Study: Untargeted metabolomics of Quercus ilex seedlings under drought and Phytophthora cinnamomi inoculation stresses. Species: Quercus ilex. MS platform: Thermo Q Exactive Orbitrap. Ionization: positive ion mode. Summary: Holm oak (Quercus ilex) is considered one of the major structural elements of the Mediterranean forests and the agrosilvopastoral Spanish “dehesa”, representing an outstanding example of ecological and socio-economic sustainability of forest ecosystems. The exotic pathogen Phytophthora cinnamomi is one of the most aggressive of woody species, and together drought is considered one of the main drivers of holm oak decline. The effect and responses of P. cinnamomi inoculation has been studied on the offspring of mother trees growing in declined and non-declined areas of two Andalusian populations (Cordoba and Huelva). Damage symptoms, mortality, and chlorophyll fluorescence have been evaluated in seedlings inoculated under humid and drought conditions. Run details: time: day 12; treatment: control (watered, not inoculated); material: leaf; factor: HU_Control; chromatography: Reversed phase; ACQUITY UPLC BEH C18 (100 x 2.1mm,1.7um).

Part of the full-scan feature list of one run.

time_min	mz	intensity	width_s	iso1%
6.29	340.7823	2.6e6	3	-
6.29	211.1297	2.6e6	3	-
6.29	717.4658	2.3e6	3	43
6.29	369.2158	2.2e6	3	-
6.29	78.0541	2.0e6	4	-
6.29	81.0696	1.9e6	4	-
6.29	78.0527	1.9e6	4	-
6.29	371.2152	1.3e6	3	76
6.30	75.5002	9.1e6	2	-
6.30	75.4990	6.9e6	3	-
6.30	696.5368	6.8e6	4	41
6.30	340.7389	3.1e6	3	-
6.30	85.0635	2.8e6	3	-
6.30	114.0912	2.3e6	3	-
6.30	366.7140	5.2e6	3	58
6.30	724.5681	3.7e6	4	40
6.30	331.2535	2.2e6	3	43
6.31	93.0696	7.0e6	5	9
6.31	704.5011	3.5e6	4	-
6.31	419.1694	2.5e6	3	26
6.31	255.0897	6.7e6	5	15
6.31	253.1428	6.6e6	3	14
6.31	401.1586	3.9e6	3	26
6.31	170.1535	3.0e6	5	21
6.31	95.0852	2.3e6	5	-
6.31	287.2362	1.6e6	3	22
6.31	265.1065	1.5e6	3	-
6.31	91.0539	1.3e6	4	-
6.32	271.1534	3.3e6	3	18
6.32	167.1426	3.3e6	3	13
6.32	306.1905	2.5e6	3	20
6.32	235.1322	1.9e6	3	18
6.32	441.1507	1.8e6	3	28
6.33	97.0645	2.5e6	3	-
6.33	491.1174	3.9e6	3	29
6.33	287.0545	1.5e6	3	-
6.34	207.0648	2.8e6	4	14
6.34	191.1426	4.3e6	3	15
6.34	513.0993	1.8e6	3	27
6.35	467.2477	1.8e6	4	25
6.35	669.2715	1.8e6	3	34
6.35	657.2504	1.3e6	3	32
6.36	202.1433	4.5e6	3	11
6.36	447.1827	2.0e6	4	24
6.37	389.1585	5.3e6	3	21
6.37	489.2295	4.8e6	4	24
6.37	595.2347	3.3e6	3	31
6.37	413.2136	3.0e6	3	21
6.37	731.5026	2.2e6	3	38
6.37	339.2510	1.8e6	3	40
6.37	184.1327	1.3e6	3	-
6.37	230.1746	1.3e6	3	-
6.37	471.2190	3.9e6	3	24
6.38	399.2708	7.6e6	3	22
6.38	323.2573	3.2e6	3	22
6.38	515.2451	2.5e6	3	24
6.38	211.1687	5.2e6	3	14
6.38	169.1219	5.2e6	3	9
6.38	251.1611	4.8e6	3	14
6.38	209.1142	3.2e6	3	-
6.38	609.2294	2.1e6	3	37
6.38	183.1376	2.1e6	3	-
6.38	385.1824	1.7e6	3	19
6.39	511.1411	2.8e6	3	26
6.39	506.1861	1.3e6	3	-
6.39	267.1560	1.3e6	3	-
6.39	533.2341	6.2e6	3	28
6.39	329.1587	2.6e6	4	18
6.39	145.0856	2.1e6	3	-
6.39	335.1329	1.8e6	3	14
6.39	341.1376	1.5e6	3	24
6.39	528.2789	1.3e6	3	27
6.39	357.1875	1.3e6	3	21
6.40	639.2396	3.2e6	3	35
6.40	211.1298	2.9e6	3	13
6.40	523.1775	1.6e6	3	28
6.41	247.0936	7.9e6	3	13
6.41	225.1480	2.6e6	6	14
6.41	129.0543	2.5e6	12	-
6.41	526.2847	1.6e6	3	27
6.41	415.1721	1.5e6	3	25
6.41	274.1061	1.4e6	3	25
6.42	531.2401	1.2e7	3	27
6.42	509.2582	3.9e6	3	21
6.42	433.2051	1.9e6	7	-
6.42	477.1381	4.1e6	3	28
6.42	351.2247	3.9e6	3	19
6.42	329.2428	3.1e6	3	17
6.42	499.1199	1.8e6	3	27
6.43	529.8807	6.9e6	3	70
6.43	518.8898	5.7e6	3	65
6.43	427.1929	5.7e6	4	20
6.43	185.1169	2.5e6	3	12
6.43	315.0855	2.3e6	3	19
6.43	111.0802	1.7e6	4	-
6.44	502.2270	1.6e6	3	19
6.44	507.1826	1.0e7	3	26
6.44	611.1383	5.2e6	3	37
6.44	149.0958	4.9e6	4	11
6.45	633.1201	2.5e6	3	33
6.45	453.3425	4.9e6	3	61
6.45	406.2426	2.3e6	3	21
6.45	371.2055	2.2e6	3	20
6.46	609.2294	8.0e6	3	33
6.46	359.1481	5.9e6	3	22
6.46	240.1564	5.1e6	3	11
6.46	491.1877	3.9e6	3	24
6.46	389.1586	3.5e6	3	25
6.46	227.1636	3.4e6	3	14
6.46	361.1638	3.2e6	3	21
6.46	491.1173	3.1e6	3	26
6.46	172.1327	3.0e6	3	10
6.46	464.3335	2.8e6	3	54
6.46	244.1902	2.7e6	3	14
6.46	272.2214	2.4e6	3	16
6.46	513.0992	2.1e6	3	27
6.46	186.1484	1.3e6	3	-
6.46	537.1931	3.2e6	3	25
6.46	521.1620	1.7e6	3	24
6.46	399.1405	1.6e6	3	25
6.46	349.1849	1.4e6	4	-
6.46	377.1586	1.3e6	3	-
6.47	98.9839	1.2e7	18	-
6.47	503.2453	3.0e6	4	26
6.47	575.2663	1.3e6	4	28
6.47	109.1009	1.1e7	4	10
6.47	529.2037	3.3e6	3	28
6.47	331.1744	1.3e6	4	-
6.48	155.1063	8.0e6	3	9
6.48	183.1012	7.1e6	3	11
6.48	137.0958	4.1e6	3	11
6.48	197.1169	2.7e6	3	12
6.48	218.1382	2.4e6	3	-
6.48	215.1274	2.0e6	3	-
6.48	625.2082	1.2e6	3	32
6.48	271.0847	1.5e6	3	-
6.49	399.2708	5.2e6	4	23
6.49	287.1248	4.0e6	3	17
6.49	366.2115	3.9e6	5	-
6.49	247.1324	3.0e6	3	17
6.49	567.2403	1.5e6	4	30
6.49	385.1823	1.4e6	4	25
6.49	267.1197	7.8e6	3	13
6.49	187.1324	5.2e6	5	10
6.49	227.1273	4.0e6	3	13
6.50	137.1322	1.4e6	5	-
6.50	191.1426	1.0e7	3	14
6.51	487.2140	5.8e6	4	24
6.51	399.1982	4.9e6	3	19
6.51	453.1721	2.0e6	5	23
6.51	215.1637	1.8e6	3	-
6.52	155.1427	2.1e6	3	14
6.52	195.1350	1.9e6	3	-
6.52	134.9961	5.3e6	16	-
6.52	129.0543	2.4e6	7	-
6.52	597.2295	1.4e6	3	39
6.52	555.2764	1.3e6	3	30
6.53	519.2191	6.4e6	3	28
6.53	393.1875	1.9e6	3	21
6.53	571.2350	1.6e6	3	30
6.53	203.1791	1.6e6	3	15
6.53	371.2056	1.4e6	3	21
6.53	429.2091	1.4e6	4	-
6.54	133.0343	8.1e6	18	-
6.54	509.1984	1.6e6	3	27
6.55	207.1376	6.7e6	4	14
6.55	455.1883	5.0e6	3	22
6.55	229.1194	4.1e6	3	14
6.55	401.2866	2.4e6	7	22
6.55	459.2191	2.1e6	2	23
6.55	609.2294	4.4e6	2	33
6.55	125.9859	3.6e6	16	-
6.55	531.2191	2.4e6	3	30
6.55	253.1008	2.0e6	3	23
6.55	145.0856	1.5e6	3	-
6.55	554.4266	1.5e6	3	34
6.55	335.1329	1.4e6	3	-
6.55	249.1091	1.3e6	2	-
6.56	355.1720	8.3e6	2	19
6.56	467.2479	5.2e6	3	26
6.56	576.4084	3.1e6	2	34
6.56	333.1903	2.1e6	3	18
6.56	313.1640	1.5e6	4	-
6.56	271.0847	2.4e6	3	-
6.56	349.1848	1.7e6	3	21
6.56	133.1009	1.6e6	4	-
6.56	309.0963	1.4e6	5	22
6.57	127.1114	9.8e6	3	-
6.57	151.1114	5.2e6	3	14
6.57	147.0437	3.4e6	5	14
6.57	125.0958	1.7e6	3	-
6.57	183.1376	1.5e6	3	-
6.57	191.1426	9.2e6	3	17
6.57	201.1481	5.9e6	3	14
6.57	165.1270	3.2e6	3	11
6.57	79.0751	1.5e6	4	-
6.58	109.0645	3.9e6	3	-
6.58	90.5071	3.6e6	2	-
6.58	837.6521	2.3e6	4	-
6.58	809.6207	6.6e6	3	45
6.58	423.2557	6.3e6	3	-
6.58	424.7606	5.9e6	3	57
6.58	811.5680	3.1e6	2	65
6.58	419.3290	2.5e6	4	81
6.58	135.0801	1.4e6	3	-
6.59	439.2689	5.0e6	3	46
6.59	88.0635	3.7e6	3	-
6.59	88.0651	3.3e6	3	-
6.59	99.1990	3.2e6	3	-
6.59	387.7945	2.8e6	2	42
6.59	575.4313	2.3e6	3	63
6.59	88.1766	1.6e6	3	-
6.59	88.1749	1.6e6	3	-
6.59	90.5058	3.9e6	3	-
6.59	90.5075	3.4e6	3	-
6.59	427.7570	1.9e6	3	48
6.59	90.6190	1.5e6	4	-
6.59	90.6173	1.5e6	4	-
6.59	830.5496	1.4e6	3	58
6.60	423.7589	4.0e6	3	30
6.60	429.2574	1.3e6	3	37
6.60	430.3213	1.3e6	5	67
6.60	179.1426	3.5e6	6	16
6.60	523.2740	2.7e6	3	34
6.62	509.8848	2.8e6	3	65
6.62	545.2559	2.7e6	3	29
6.62	193.1195	5.8e6	4	13
6.63	135.1165	4.1e6	13	-
6.63	129.0543	2.1e6	3	-
6.63	223.0935	3.0e6	3	13
6.63	469.3375	1.6e6	3	25
6.64	165.0907	2.6e6	4	12
6.64	225.1480	2.0e6	6	14
6.64	491.3194	1.7e6	3	28
6.64	389.1589	1.7e6	3	25
6.64	395.7929	2.5e6	3	50
6.65	98.9839	1.2e7	7	-
6.65	359.1481	2.8e6	3	20
6.65	609.2296	2.8e6	3	32
6.65	361.1638	1.6e6	4	24
6.65	844.5866	1.4e6	3	49
6.65	501.2296	1.3e6	3	-
6.65	249.1456	5.3e6	6	14
6.65	455.1878	3.4e6	6	23
6.65	487.2139	3.3e6	4	23
6.65	129.0542	2.2e6	2	-
6.65	193.0856	2.2e6	5	-
6.65	137.1322	2.2e6	3	12
6.65	561.2295	1.6e6	3	32
6.65	195.1349	1.5e6	3	-
6.66	167.0699	3.5e6	3	10
6.66	211.0963	2.4e6	3	12
6.66	611.2451	9.6e6	3	33
6.66	445.1823	1.3e6	3	25
6.67	134.9961	5.3e6	6	-
6.67	211.1687	3.8e6	3	13
6.67	399.2708	2.5e6	3	20
6.67	525.1937	1.3e6	4	-
6.67	441.2085	1.3e6	4	22
6.67	251.1611	3.6e6	3	13
6.68	607.2138	3.9e6	3	43
6.68	379.3046	1.4e6	4	29
6.69	391.1354	6.6e6	3	19
6.69	265.1404	3.4e6	3	10
6.69	523.1775	3.4e6	4	28
6.69	371.1480	1.4e6	3	20
6.69	835.3131	1.4e6	3	48
6.69	325.1317	4.2e6	3	14
6.69	397.1831	2.6e6	4	23
6.69	537.2294	1.6e6	3	26
6.69	386.1801	1.4e6	3	-
6.70	107.0852	1.2e7	3	11
6.70	439.2809	1.1e7	3	27
6.70	254.2108	8.0e6	4	18
6.70	399.2369	6.5e6	3	23
6.70	228.1267	6.4e6	2	26
6.70	237.1843	6.0e6	3	16
6.70	147.1165	5.7e6	3	13
6.70	478.2272	5.0e6	3	21
6.70	122.0723	4.7e6	3	8
6.70	105.0696	4.2e6	3	14
6.70	219.1737	4.0e6	3	20
6.70	123.0801	3.3e6	3	8
6.70	340.0961	3.0e6	3	18
6.70	117.0695	2.7e6	3	-
6.70	247.1088	2.4e6	3	-
6.70	107.0489	2.2e6	3	-
6.70	308.0699	2.1e6	3	-
6.70	117.0907	2.0e6	28	-
6.70	332.1996	1.9e6	2	56
6.70	299.1224	1.7e6	3	-
6.70	115.0540	1.7e6	3	-
6.70	309.1541	1.5e6	3	28
6.70	317.0721	1.3e6	3	-
6.70	326.1168	1.3e6	3	-
6.71	421.2187	5.3e6	3	21
6.71	119.0852	2.7e6	3	-
6.71	277.1278	2.1e6	3	25
6.71	311.0780	1.9e6	3	-
6.72	236.1670	2.2e6	12	-
6.72	200.1640	1.8e6	3	-
6.72	464.2480	1.5e6	3	29
6.72	473.2347	3.4e6	3	22
6.73	247.1299	5.7e6	3	15
6.73	469.2035	3.7e6	3	25
6.73	237.1479	3.6e6	3	15
6.73	429.1721	3.5e6	3	23
6.73	203.1791	2.3e6	3	14
6.73	254.1721	1.9e6	3	-
6.73	407.1902	1.6e6	3	22
6.73	355.1719	7.4e6	4	19
6.73	423.2344	2.8e6	3	21
6.73	519.1826	2.6e6	3	27
6.73	505.2033	2.5e6	3	28
6.73	129.0542	2.3e6	4	-
6.73	573.2507	2.2e6	4	30
6.73	547.3441	1.9e6	3	30
6.73	165.1270	1.8e6	4	-
6.73	553.1878	1.6e6	3	25
6.73	139.0542	1.4e6	186	-
6.73	519.1464	1.3e6	3	23
6.74	609.2125	1.6e6	3	32
6.75	485.2346	2.0e6	4	23
6.75	151.1114	6.4e6	3	10
6.76	464.3084	1.9e6	3	26
6.76	835.3130	1.8e6	3	44
6.76	442.3265	1.3e6	3	22
6.76	229.1194	8.1e6	3	14
6.77	195.1350	2.6e6	3	13
6.77	415.1949	1.6e6	16	-
6.78	98.9839	1.2e7	218	-
6.78	233.1507	1.1e7	3	14
6.78	253.1768	9.8e6	3	14
6.78	495.1615	1.3e6	3	25
6.78	211.1688	8.6e6	3	15
6.78	213.1844	6.1e6	3	16
6.78	193.1583	4.6e6	3	15
6.78	401.2864	3.8e6	5	21
6.78	209.1143	2.8e6	3	14
6.78	147.0437	1.5e6	9	-
6.79	158.1536	3.2e6	3	11
6.79	437.2372	1.8e6	3	22
6.80	485.1985	4.3e6	3	24
6.80	545.2558	3.7e6	3	25
6.80	334.2588	2.1e6	3	39
6.81	463.2162	2.4e6	3	20
6.82	479.7983	1.8e6	3	85
6.82	617.1252	1.7e6	3	-
6.82	507.1483	1.2e6	3	31
6.82	595.1434	4.1e6	3	36
6.82	481.3020	2.5e6	3	60
6.82	103.0704	1.5e6	3	-
6.83	486.8625	1.6e6	4	20
6.84	525.3621	2.4e6	3	31
6.85	475.2166	1.3e6	4	23
6.86	537.1932	2.8e6	3	26
6.86	655.1644	6.5e6	3	35
6.86	177.1634	5.3e6	3	13
6.86	195.1740	3.9e6	3	16
6.86	225.1480	3.5e6	3	16
6.87	311.1483	5.3e6	10	19
6.87	677.1464	4.3e6	4	35
6.87	207.0987	2.9e6	5	11
6.87	413.2137	2.9e6	3	22
6.87	455.2241	1.8e6	3	19
6.87	593.2556	5.8e6	3	32
6.87	588.3003	1.8e6	3	37
6.87	473.2349	1.4e6	4	24
6.87	329.1588	1.3e6	4	-
6.88	209.1532	1.0e7	4	14
6.88	249.1456	8.9e6	3	14
6.88	505.1670	3.0e6	3	28
6.88	129.0543	2.3e6	9	-
6.88	355.1720	2.3e6	4	17
6.88	244.1902	2.2e6	3	11
6.88	291.1198	2.0e6	4	17
6.88	272.2215	1.9e6	3	16
6.89	283.1535	1.9e6	4	17
6.89	163.1113	1.8e6	4	-
6.89	211.0961	2.6e6	3	14
6.89	441.2086	2.4e6	3	21
6.89	167.0699	2.2e6	4	-
6.89	233.1168	2.1e6	4	15
6.89	421.1848	1.5e6	3	23
6.89	499.2158	1.4e6	4	45
6.90	641.2556	1.1e7	3	35
6.90	497.1983	9.9e6	5	25
6.90	492.2428	3.8e6	3	23
6.90	423.2344	2.9e6	3	24
6.90	543.2402	1.9e6	4	27
6.90	203.1791	1.8e6	4	17
6.90	195.1350	1.7e6	3	-
6.90	464.2480	1.3e6	3	-
6.90	625.1540	4.5e6	3	37
6.90	647.1358	3.7e6	3	33
6.90	129.0543	2.3e6	8	-
6.91	521.1620	2.9e6	3	25
6.92	433.2058	2.7e6	4	23
6.92	226.1796	2.6e6	3	16
6.92	545.2560	1.7e6	3	-
